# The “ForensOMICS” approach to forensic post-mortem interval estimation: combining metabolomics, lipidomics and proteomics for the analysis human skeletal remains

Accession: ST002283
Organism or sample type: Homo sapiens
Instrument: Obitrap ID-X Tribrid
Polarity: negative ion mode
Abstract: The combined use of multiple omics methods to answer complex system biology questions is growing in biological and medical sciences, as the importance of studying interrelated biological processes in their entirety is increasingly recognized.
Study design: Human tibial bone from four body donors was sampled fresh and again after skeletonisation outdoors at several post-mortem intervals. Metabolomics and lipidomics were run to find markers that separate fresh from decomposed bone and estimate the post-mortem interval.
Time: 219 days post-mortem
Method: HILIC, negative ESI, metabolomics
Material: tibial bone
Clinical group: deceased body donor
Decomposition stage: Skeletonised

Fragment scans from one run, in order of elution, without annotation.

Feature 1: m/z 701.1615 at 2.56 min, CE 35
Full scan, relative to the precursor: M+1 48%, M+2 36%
No.,m/z,relative abundance
1,86.008,90
2,94.009,88
3,104.881,85
4,177.191,91
5,194.250,74
6,195.843,85
7,384.298,82
8,574.616,84
9,627.070,97
10,676.916,100

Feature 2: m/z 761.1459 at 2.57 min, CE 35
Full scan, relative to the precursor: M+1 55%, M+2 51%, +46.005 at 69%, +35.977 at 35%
No.,m/z,relative abundance
1,93.060,33
2,97.918,40
3,99.013,37
4,110.101,42
5,158.980,53
6,171.051,64
7,191.101,72
8,225.007,100
9,299.024,93
10,398.367,73

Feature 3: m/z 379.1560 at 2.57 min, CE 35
No.,m/z,relative abundance
1,97.011,8
2,100.906,8
3,116.928,12
4,146.960,38
5,174.955,100
6,216.769,7
7,242.943,18
8,254.926,8
9,379.156,22

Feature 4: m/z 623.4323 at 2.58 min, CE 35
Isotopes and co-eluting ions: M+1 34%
No.,m/z,relative abundance
1,94.981,13
2,140.162,12
3,168.887,11
4,179.223,11
5,183.973,13
6,268.022,11
7,285.053,10
8,293.210,17
9,326.190,65
10,373.768,13
11,623.432,100

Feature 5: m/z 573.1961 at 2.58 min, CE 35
No.,m/z,relative abundance
1,112.985,100
2,121.864,31
3,222.278,29
4,272.774,34
5,407.838,31

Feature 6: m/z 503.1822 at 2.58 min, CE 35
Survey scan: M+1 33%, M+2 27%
No.,m/z,relative abundance
1,69.878,1
2,71.013,2
3,75.990,1
4,78.894,2
5,164.926,2
6,225.185,12
7,259.081,3
8,299.138,2
9,305.033,2
10,376.298,2
11,417.838,2
12,441.156,2
13,441.193,100
14,445.122,6
15,459.203,8

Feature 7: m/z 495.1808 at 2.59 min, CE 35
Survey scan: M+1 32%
No.,m/z,relative abundance
1,84.893,81
2,328.903,100
3,358.098,91
4,370.389,88
5,454.438,86

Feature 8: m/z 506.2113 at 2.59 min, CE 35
No.,m/z,relative abundance
1,182.849,6
2,201.835,5
3,238.056,5
4,404.330,6
5,442.196,100
6,446.127,7
7,446.934,6
8,460.209,7

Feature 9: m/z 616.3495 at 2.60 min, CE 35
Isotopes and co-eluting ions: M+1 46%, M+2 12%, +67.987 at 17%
No.,m/z,relative abundance
1,112.985,18
2,144.814,10
3,167.068,10
4,224.023,12
5,256.106,10
6,261.218,11
7,297.826,10
8,304.364,10
9,376.240,11
10,420.752,10
11,463.286,10
12,480.296,21
13,481.298,100
14,571.347,66
15,606.920,11

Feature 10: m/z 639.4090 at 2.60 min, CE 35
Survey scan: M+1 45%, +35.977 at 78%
No.,m/z,relative abundance
1,134.029,40
2,267.214,73
3,311.204,74
4,313.798,48
5,327.199,100

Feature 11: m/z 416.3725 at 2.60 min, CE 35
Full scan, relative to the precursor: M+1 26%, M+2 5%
No.,m/z,relative abundance
1,81.894,27
2,84.009,100
3,101.017,29
4,101.931,30
5,103.019,26
6,119.104,28
7,122.906,33
8,174.087,37
9,298.938,28
10,327.739,26

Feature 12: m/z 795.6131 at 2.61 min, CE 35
No.,m/z,relative abundance
1,92.070,3
2,102.033,4
3,102.075,4
4,168.105,6
5,205.146,7
6,207.779,7
7,257.742,7
8,419.351,100
9,519.878,7
10,522.077,7

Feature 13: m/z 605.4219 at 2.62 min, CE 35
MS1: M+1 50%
No.,m/z,relative abundance
1,86.991,4
2,100.933,13
3,104.929,5
4,112.985,7
5,115.920,10
6,152.987,5
7,158.975,13
8,172.131,4
9,177.923,4
10,177.933,4
11,242.097,11
12,247.205,5
13,279.232,13
14,291.195,87
15,307.171,12
16,325.183,100
17,391.742,4
18,456.441,4
19,521.828,5
20,565.721,5
21,585.803,5
22,605.422,64

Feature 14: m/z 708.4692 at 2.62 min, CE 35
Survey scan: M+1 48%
No.,m/z,relative abundance
1,96.960,4
2,212.840,1
3,440.535,1
4,602.298,1
5,628.201,1
6,663.449,5
7,708.469,100

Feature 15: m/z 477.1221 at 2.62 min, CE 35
No.,m/z,relative abundance
1,96.959,76
2,104.925,17
3,115.906,17
4,158.197,19
5,309.339,17
6,394.036,21
7,405.169,92
8,437.276,17
9,441.145,100

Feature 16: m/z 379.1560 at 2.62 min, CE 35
No.,m/z,relative abundance
1,73.889,7
2,99.925,11
3,146.960,37
4,174.955,100
5,242.942,13
6,379.156,20

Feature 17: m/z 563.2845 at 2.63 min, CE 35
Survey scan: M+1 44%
No.,m/z,relative abundance
1,97.070,53
2,99.943,59
3,100.933,100
4,104.891,61
5,115.920,93
6,158.975,94
7,195.132,61
8,235.820,62
9,267.326,69
10,337.946,59
11,349.056,51
12,372.653,58
13,464.315,64
14,470.974,56
15,493.670,60
16,515.341,62

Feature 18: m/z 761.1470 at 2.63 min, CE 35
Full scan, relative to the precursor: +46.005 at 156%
No.,m/z,relative abundance
1,94.068,55
2,172.904,86
3,225.005,92
4,241.251,88
5,259.990,98
6,453.797,100

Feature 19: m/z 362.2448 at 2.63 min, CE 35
No.,m/z,relative abundance
1,61.988,95
2,67.234,27
3,74.756,22
4,118.493,22
5,119.254,24
6,159.759,24
7,173.402,100
8,173.411,71
9,229.393,23
10,247.915,22
11,248.945,25

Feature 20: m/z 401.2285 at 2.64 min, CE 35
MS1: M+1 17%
No.,m/z,relative abundance
1,67.965,48
2,112.985,100
3,175.926,57
4,385.041,58

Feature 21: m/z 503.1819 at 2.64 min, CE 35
No.,m/z,relative abundance
1,87.053,19
2,225.185,52
3,253.007,19
4,315.077,28
5,443.125,44
6,466.143,18
7,503.182,100

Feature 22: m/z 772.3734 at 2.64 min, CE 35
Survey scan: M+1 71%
No.,m/z,relative abundance
1,88.900,12
2,100.933,59
3,103.936,12
4,112.074,15
5,115.920,30
6,158.974,100
7,358.971,24
8,403.474,23
9,436.022,22
10,460.489,22
11,462.285,36
12,475.817,22
13,494.222,32
14,594.380,60
15,669.137,27
16,716.108,26

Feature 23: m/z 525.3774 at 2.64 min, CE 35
No.,m/z,relative abundance
1,125.097,72
2,187.096,52
3,234.942,34
4,236.974,35
5,242.835,40
6,280.227,36
7,281.247,100
8,525.375,94

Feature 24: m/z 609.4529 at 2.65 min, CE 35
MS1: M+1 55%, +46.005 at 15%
No.,m/z,relative abundance
1,295.227,20
2,297.241,8
3,311.203,10
4,329.214,20
5,436.721,8
6,547.738,8
7,562.586,9
8,591.444,10
9,609.455,100

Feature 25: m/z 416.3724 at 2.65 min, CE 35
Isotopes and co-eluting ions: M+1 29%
No.,m/z,relative abundance
1,84.009,100
2,208.141,25
3,249.234,21
4,255.765,18

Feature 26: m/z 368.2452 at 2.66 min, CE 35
No.,m/z,relative abundance
1,68.980,9
2,104.924,9
3,156.998,9
4,164.857,8
5,183.050,16
6,199.044,29
7,224.076,67
8,264.034,11
9,268.066,26
10,269.118,10
11,296.096,56
12,324.091,100

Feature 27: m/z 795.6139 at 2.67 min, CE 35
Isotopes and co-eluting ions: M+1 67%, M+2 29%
No.,m/z,relative abundance
1,104.898,6
2,139.028,6
3,291.956,8
4,313.221,9
5,319.917,8
6,372.688,8
7,419.350,100
8,512.860,8
9,687.545,9
10,709.212,8
11,735.177,8

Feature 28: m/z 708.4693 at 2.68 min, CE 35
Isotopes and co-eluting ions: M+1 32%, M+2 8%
No.,m/z,relative abundance
1,88.928,2
2,96.960,5
3,464.232,2
4,663.453,5
5,678.530,1
6,708.475,100

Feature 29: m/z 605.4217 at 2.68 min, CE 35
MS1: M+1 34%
No.,m/z,relative abundance
1,100.933,44
2,158.975,34
3,239.058,7
4,272.941,8
5,279.231,13
6,291.195,38
7,311.289,7
8,325.183,100
9,461.322,8
10,605.425,34

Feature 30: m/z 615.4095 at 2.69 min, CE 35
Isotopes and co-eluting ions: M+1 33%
No.,m/z,relative abundance
1,95.973,27
2,104.902,23
3,104.907,24
4,241.198,100
5,285.188,64
6,378.020,40
7,446.381,33
8,615.406,99

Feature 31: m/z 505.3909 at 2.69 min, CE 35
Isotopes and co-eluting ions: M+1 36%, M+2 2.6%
No.,m/z,relative abundance
1,96.959,100
2,103.070,33
3,104.027,25
4,130.104,31
5,130.933,29
6,154.868,29
7,187.126,31
8,199.893,27
9,255.081,30
10,301.817,28
11,312.107,35
12,385.176,32

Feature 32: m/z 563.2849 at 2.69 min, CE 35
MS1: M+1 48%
No.,m/z,relative abundance
1,92.923,50
2,100.933,100
3,109.019,42
4,164.832,53
5,259.112,47
6,493.775,47
7,495.312,71

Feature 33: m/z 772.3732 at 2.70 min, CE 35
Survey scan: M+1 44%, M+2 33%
No.,m/z,relative abundance
1,88.866,12
2,99.066,13
3,99.132,11
4,99.942,13
5,100.933,56
6,100.980,14
7,108.069,14
8,115.920,25
9,158.974,100
10,247.062,20
11,257.094,26
12,414.739,23
13,454.483,23
14,462.285,43
15,594.381,54
16,726.478,42

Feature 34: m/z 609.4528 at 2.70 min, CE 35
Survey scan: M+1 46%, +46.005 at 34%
No.,m/z,relative abundance
1,116.913,11
2,168.207,10
3,277.216,13
4,295.227,23
5,297.077,10
6,329.214,20
7,395.916,11
8,479.979,10
9,609.455,100

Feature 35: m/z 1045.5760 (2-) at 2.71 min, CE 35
No.,m/z,relative abundance
1,165.497,8
2,168.511,10
3,173.400,27
4,173.409,100
5,175.093,9
6,192.081,10
7,197.104,8
8,203.727,11
9,204.946,10
10,226.414,9
11,234.259,11
12,256.328,10
13,264.054,9
14,326.055,10
15,455.563,10
16,542.614,11
17,591.179,11
18,714.334,21
19,717.714,14
20,742.141,11
21,859.999,15
22,1000.064,22

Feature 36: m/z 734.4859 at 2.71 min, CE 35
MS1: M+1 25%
No.,m/z,relative abundance
1,92.053,2
2,96.959,3
3,97.857,3
4,101.122,3
5,104.917,3
6,110.941,3
7,194.209,4
8,216.846,4
9,334.716,4
10,455.312,4
11,472.393,4
12,550.706,5
13,682.998,4
14,734.486,100

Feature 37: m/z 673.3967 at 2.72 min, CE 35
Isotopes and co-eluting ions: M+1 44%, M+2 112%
No.,m/z,relative abundance
1,90.955,96
2,106.932,99
3,138.976,86
4,206.924,94
5,257.185,86
6,338.420,95
7,470.334,95
8,556.205,99
9,665.716,100

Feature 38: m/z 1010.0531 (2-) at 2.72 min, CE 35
No.,m/z,relative abundance
1,171.799,6
2,173.407,100
3,204.749,8
4,222.974,6
5,277.475,7
6,465.521,8
7,551.268,10
8,559.353,7
9,693.334,12
10,799.618,7
11,842.801,8
12,854.494,25
13,1371.974,9
14,1457.380,8
15,1771.444,11

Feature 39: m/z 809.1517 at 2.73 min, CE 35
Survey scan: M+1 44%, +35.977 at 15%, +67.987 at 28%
No.,m/z,relative abundance
1,104.848,72
2,107.968,50
3,137.983,68
4,198.881,82
5,223.027,100
6,260.075,71
7,299.024,89
8,320.949,82
9,323.087,84
10,339.065,86
11,407.090,80
12,482.445,84
13,535.824,89

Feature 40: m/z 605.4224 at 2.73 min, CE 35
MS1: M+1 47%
No.,m/z,relative abundance
1,100.933,78
2,113.975,15
3,115.920,24
4,158.975,66
5,183.091,16
6,245.083,14
7,291.195,33
8,325.183,100
9,605.423,47
